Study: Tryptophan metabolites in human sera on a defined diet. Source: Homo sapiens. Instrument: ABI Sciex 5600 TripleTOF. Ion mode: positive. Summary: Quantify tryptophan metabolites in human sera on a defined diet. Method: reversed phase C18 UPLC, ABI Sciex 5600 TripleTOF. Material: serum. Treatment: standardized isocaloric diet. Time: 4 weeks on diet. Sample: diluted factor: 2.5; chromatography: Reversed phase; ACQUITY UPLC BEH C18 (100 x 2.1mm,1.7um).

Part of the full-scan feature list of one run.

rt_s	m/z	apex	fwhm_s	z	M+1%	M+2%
295	270.313	2.7e2	18	-	-	-
295	371.364	2.6e2	23	-	-	-
295	392.335	2.5e2	28	-	-	-
295	355.154	2.5e2	7	-	-	-
295	138.000	2.5e2	9	-	-	-
295	183.125	2.4e2	21	-	-	-
295	221.179	2.3e2	11	-	-	-
295	195.969	2.2e2	14	-	-	-
295	128.081	2.0e2	14	-	-	-
295	147.128	2.0e2	30	-	-	-
295	165.081	1.9e2	23	-	-	-
295	212.905	1.9e2	21	-	-	-
295	116.983	1.8e2	39	-	-	-
295	303.922	1.8e2	48	-	-	-
295	90.514	1.8e2	34	-	-	-
295	188.093	1.8e2	11	-	-	-
295	87.951	1.7e2	51	-	-	-
295	129.983	1.7e2	48	-	-	-
295	115.099	1.5e2	25	-	-	-
295	124.051	1.5e2	9	-	-	-
295	150.041	1.4e2	9	-	-	-
295	179.089	1.4e2	30	-	-	-
295	150.143	1.3e2	16	-	-	-
295	215.997	1.2e2	28	-	-	-
295	123.127	9.2e1	14	-	-	-
295	104.079	9.2e1	39	-	-	-
295	102.022	9.1e1	11	-	-	-
295	142.101	8.4e1	21	-	-	-
295	172.117	8.4e1	25	-	-	-
295	201.979	8.2e1	16	-	-	-
295	108.970	8.0e1	11	-	-	-
297	267.157	5.9e2	18	-	-	-
297	147.091	4.3e2	11	-	-	-
297	84.050	3.7e2	9	-	-	-
299	209.102	7.7e2	7	-	-	-
299	123.092	3.6e2	9	-	-	-
299	191.957	1.5e2	51	-	-	-
299	105.077	8.4e1	11	-	-	-
299	200.116	8.1e1	18	-	-	-
301	169.104	5.8e2	12	-	-	-
301	137.074	2.2e2	18	-	-	-
301	148.056	1.8e2	23	-	-	-
301	170.108	1.4e2	21	-	-	-
301	151.939	7.9e1	23	-	-	-
301	146.949	7.0e1	16	-	-	-
306	129.066	6.4e2	14	-	-	-
306	111.054	5.5e2	16	-	-	-
306	148.054	4.7e2	14	-	-	-
306	101.068	4.3e2	21	-	-	-
306	83.055	2.7e2	16	-	-	-
308	391.334	5.1e2	11	1	22	-
308	279.192	1.5e2	18	-	-	-
308	225.285	1.5e2	32	-	-	-
308	158.099	1.3e2	51	-	-	-
308	271.298	1.2e2	21	-	-	-
308	152.086	9.7e1	14	-	-	-
311	215.150	5.6e2	18	-	-	-
311	166.104	4.6e2	9	-	-	-
311	205.110	3.0e2	113	1	21	-
311	371.147	2.5e2	11	-	-	-
311	129.081	2.3e2	14	-	-	-
311	138.993	1.4e2	14	-	-	-
311	127.050	1.3e2	21	-	-	-
311	372.149	1.2e2	21	-	-	-
311	181.951	1.1e2	41	-	-	-
311	185.115	8.3e1	14	-	-	-
311	112.086	7.1e1	55	-	-	-
313	156.118	8.8e2	14	-	-	-
313	139.089	7.4e2	11	-	-	-
313	220.137	3.5e2	23	-	-	-
313	187.083	2.2e2	11	-	-	-
313	118.948	2.1e2	9	-	-	-
313	151.127	1.5e2	14	-	-	-
313	138.107	1.5e2	11	-	-	-
313	221.142	1.4e2	39	-	-	-
313	224.096	1.3e2	25	-	-	-
313	82.020	1.1e2	21	-	-	-
313	133.042	9.3e1	16	-	-	-
313	135.130	8.0e1	16	-	-	-
313	153.071	7.2e1	25	-	-	-
313	140.976	7.2e1	23	-	-	-
315	190.071	4.6e2	7	-	-	-
318	243.152	1.1e3	9	-	-	-
318	225.138	9.1e2	11	-	-	-
318	283.151	5.8e2	11	-	-	-
318	137.110	5.7e2	11	-	-	-
318	313.188	3.1e2	16	-	-	-
318	165.108	2.7e2	16	-	-	-
318	262.888	2.3e2	34	-	-	-
318	211.119	1.4e2	30	-	-	-
318	99.957	1.2e2	21	-	-	-
318	245.883	1.0e2	25	-	-	-
318	218.892	9.7e1	21	-	-	-
318	184.982	7.8e1	14	-	-	-
318	185.945	7.1e1	14	-	-	-
320	160.979	1.1e2	46	-	-	-
320	182.102	7.7e1	23	-	-	-
320	121.076	6.8e1	21	-	-	-
322	289.198	3.6e2	21	-	-	-
322	118.951	1.0e2	46	-	-	-
